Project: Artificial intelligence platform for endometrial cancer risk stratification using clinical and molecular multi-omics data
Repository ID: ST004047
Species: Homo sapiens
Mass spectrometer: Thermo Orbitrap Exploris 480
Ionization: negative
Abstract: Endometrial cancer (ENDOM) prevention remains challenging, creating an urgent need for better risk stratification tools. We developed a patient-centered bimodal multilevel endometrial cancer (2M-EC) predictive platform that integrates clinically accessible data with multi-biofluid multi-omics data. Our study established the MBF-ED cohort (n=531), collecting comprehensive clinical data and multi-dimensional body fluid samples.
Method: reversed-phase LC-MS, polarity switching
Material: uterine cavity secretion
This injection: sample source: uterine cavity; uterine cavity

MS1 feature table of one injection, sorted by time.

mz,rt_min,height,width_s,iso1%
555.305,8.10,7.8e5,5,-
115.076,8.11,3.8e6,4,-
935.615,8.11,3.3e6,3,45
925.587,8.11,2.1e6,3,51
149.009,8.11,2.0e6,4,-
105.516,8.11,1.3e6,3,-
952.602,8.11,8.1e5,4,83
105.627,8.11,5.9e5,3,-
111.009,8.11,3.9e5,13,-
225.128,8.13,2.4e6,3,17
505.313,8.13,1.5e6,4,-
581.321,8.13,1.2e6,3,-
570.341,8.13,1.2e6,3,35
496.304,8.13,7.6e5,5,28
279.157,8.13,7.1e5,4,-
280.090,8.13,4.6e5,5,-
295.122,8.14,3.1e6,4,15
279.091,8.14,2.5e6,4,-
96.960,8.14,1.5e6,10,-
908.577,8.14,1.3e6,3,72
100.735,8.14,7.4e5,3,-
251.059,8.14,5.0e5,3,-
407.280,8.14,3.9e5,9,-
265.181,8.14,3.8e5,6,-
337.133,8.15,4.1e6,3,19
891.588,8.15,3.1e6,4,50
609.255,8.15,2.2e6,3,28
881.560,8.15,2.2e6,4,46
327.233,8.15,2.2e6,3,22
100.624,8.15,1.5e6,4,-
464.349,8.15,8.8e5,3,24
684.349,8.15,8.8e5,3,-
305.249,8.15,7.6e5,3,-
592.265,8.15,7.1e5,4,-
323.222,8.15,7.0e5,14,-
283.228,8.15,5.2e5,19,-
582.236,8.15,4.0e5,4,-
605.320,8.16,3.5e6,3,29
277.144,8.16,3.2e6,5,21
588.330,8.16,2.9e6,3,29
319.228,8.16,2.6e6,11,20
606.281,8.16,1.8e6,3,43
578.302,8.16,9.8e5,4,35
630.341,8.16,7.2e5,3,-
1067.610,8.16,6.7e5,3,96
1043.609,8.16,4.1e5,5,-
543.272,8.16,3.9e5,3,-
552.273,8.17,3.6e6,3,32
847.563,8.17,3.6e6,4,49
837.534,8.17,2.8e6,4,42
95.732,8.17,1.9e6,3,-
95.843,8.17,8.4e5,3,-
234.150,8.17,6.3e5,3,-
285.243,8.17,4.2e5,13,-
864.551,8.18,1.1e6,4,59
239.144,8.18,1.0e6,3,-
289.181,8.19,9.6e5,3,-
803.536,8.20,3.1e6,3,55
793.508,8.20,2.5e6,4,48
90.840,8.20,1.9e6,3,-
453.322,8.20,1.2e6,5,33
820.522,8.20,9.6e5,4,47
90.952,8.20,7.8e5,3,-
267.158,8.20,6.7e5,3,-
554.301,8.21,2.1e6,3,28
660.349,8.21,1.3e6,5,35
1097.678,8.21,6.8e5,3,-
433.236,8.21,5.3e5,3,-
361.275,8.21,4.2e5,3,-
646.333,8.21,4.2e5,3,-
1019.609,8.23,2.8e6,3,50
224.069,8.23,5.1e5,3,-
657.442,8.23,4.2e5,4,-
749.482,8.24,3.3e6,4,34
759.510,8.24,3.0e6,4,37
85.948,8.24,1.9e6,3,-
628.361,8.24,1.1e6,6,-
600.203,8.24,1.0e6,3,-
554.324,8.24,8.7e5,4,-
103.040,8.24,8.7e5,59,-
86.060,8.24,7.8e5,3,-
776.499,8.24,7.3e5,4,-
419.194,8.24,7.1e5,4,-
198.942,8.24,3.9e5,6,-
110.025,8.24,3.9e5,15,-
460.244,8.24,3.7e5,4,-
585.255,8.25,3.9e6,4,40
582.281,8.25,3.3e6,4,29
481.353,8.25,2.5e6,7,40
466.294,8.25,2.0e6,3,30
540.330,8.25,1.7e6,3,-
189.128,8.25,1.4e6,4,-
568.265,8.25,1.2e6,4,-
569.269,8.25,7.7e5,3,-
558.236,8.25,6.3e5,4,-
613.250,8.25,5.0e5,4,-
512.960,8.26,1.1e6,4,-
458.348,8.26,4.9e5,3,-
449.254,8.27,4.0e6,4,-
715.483,8.27,2.9e6,3,41
81.056,8.27,1.7e6,3,-
307.122,8.27,1.2e6,6,-
81.168,8.27,6.2e5,3,-
586.345,8.27,5.8e5,4,-
357.264,8.27,4.3e5,4,-
613.416,8.27,4.3e5,3,-
259.010,8.27,3.7e5,11,-
705.455,8.28,3.1e6,4,32
243.196,8.28,2.7e6,3,-
555.339,8.28,2.5e6,2,-
235.170,8.28,1.3e6,3,-
234.103,8.28,7.4e5,3,-
191.057,8.28,6.5e5,3,-
84.991,8.28,5.2e5,3,-
362.237,8.28,4.9e5,3,-
457.316,8.28,4.4e5,5,-
297.234,8.28,3.8e5,7,-
433.295,8.28,3.7e5,10,-
840.575,8.29,4.3e6,60,-
558.281,8.29,1.8e6,3,-
604.361,8.29,1.7e6,3,-
313.142,8.29,8.8e5,3,-
534.236,8.29,7.4e5,4,-
349.238,8.29,6.8e5,11,-
185.911,8.29,6.7e5,13,-
826.559,8.29,5.8e5,15,60
227.144,8.29,5.3e5,3,-
129.976,8.29,4.7e5,55,-
159.527,8.29,4.4e5,15,-
561.255,8.30,2.8e6,4,29
661.430,8.30,2.2e6,4,37
671.458,8.30,2.0e6,4,39
76.165,8.30,1.5e6,3,-
405.264,8.30,1.4e6,3,-
249.149,8.30,1.3e6,4,-
504.274,8.30,9.7e5,3,-
243.953,8.30,9.6e5,74,-
867.594,8.30,9.5e5,29,-
544.265,8.30,8.9e5,3,-
325.238,8.30,7.0e5,11,-
714.507,8.30,5.7e5,29,-
76.276,8.30,5.4e5,3,-
608.297,8.30,5.4e5,3,-
766.539,8.31,2.0e6,60,-
554.287,8.31,1.4e6,3,28
329.248,8.31,8.2e5,4,-
611.271,8.31,8.0e5,3,-
263.165,8.31,6.4e5,4,-
483.369,8.31,5.9e5,7,-
645.458,8.31,5.0e5,2,-
101.934,8.32,3.2e6,14,-
121.029,8.32,3.1e6,14,-
271.228,8.32,1.7e6,3,-
335.220,8.32,1.1e6,3,-
305.173,8.32,1.1e6,3,-
223.985,8.32,9.1e5,14,-
308.148,8.32,8.7e5,3,-
179.860,8.32,6.6e5,37,-
291.158,8.32,6.4e5,3,-
438.263,8.32,5.5e5,3,-
492.309,8.32,5.2e5,3,-
682.421,8.32,4.5e5,4,-
239.144,8.34,3.6e6,3,16
317.212,8.34,1.0e6,4,-
627.432,8.34,9.5e5,4,39
283.137,8.34,5.1e5,6,-
617.403,8.35,1.6e6,4,35
71.273,8.35,8.4e5,3,-
255.197,8.35,5.3e5,3,-
484.366,8.35,5.2e5,4,-
148.970,8.35,3.8e5,21,-
293.212,8.36,3.2e6,4,21
903.588,8.36,5.0e5,4,57
638.394,8.36,4.0e5,5,-
309.183,8.37,2.0e6,4,13
607.336,8.37,1.4e6,3,-
590.346,8.37,1.1e6,3,29
305.248,8.37,8.6e5,9,-
580.317,8.37,5.1e5,3,-
380.257,8.38,2.8e6,5,23
319.264,8.38,1.2e6,6,21
363.254,8.38,9.2e5,10,30
628.362,8.38,7.9e5,3,-
434.267,8.38,5.8e5,7,-
637.325,8.38,3.9e5,3,-
573.377,8.39,9.0e5,4,-
859.562,8.39,6.5e5,4,60
379.216,8.40,1.3e6,9,-
636.349,8.40,8.1e5,3,-
594.368,8.40,4.1e5,5,-
294.619,8.40,4.0e5,6,-
237.186,8.41,2.1e6,3,-
815.536,8.41,1.3e6,4,43
464.278,8.41,9.5e5,4,37
111.009,8.41,8.1e5,47,-
320.132,8.41,6.8e5,3,-
497.348,8.41,5.0e5,5,-
553.395,8.42,2.7e6,4,31
269.212,8.42,2.7e6,6,17
180.860,8.42,1.7e6,44,-
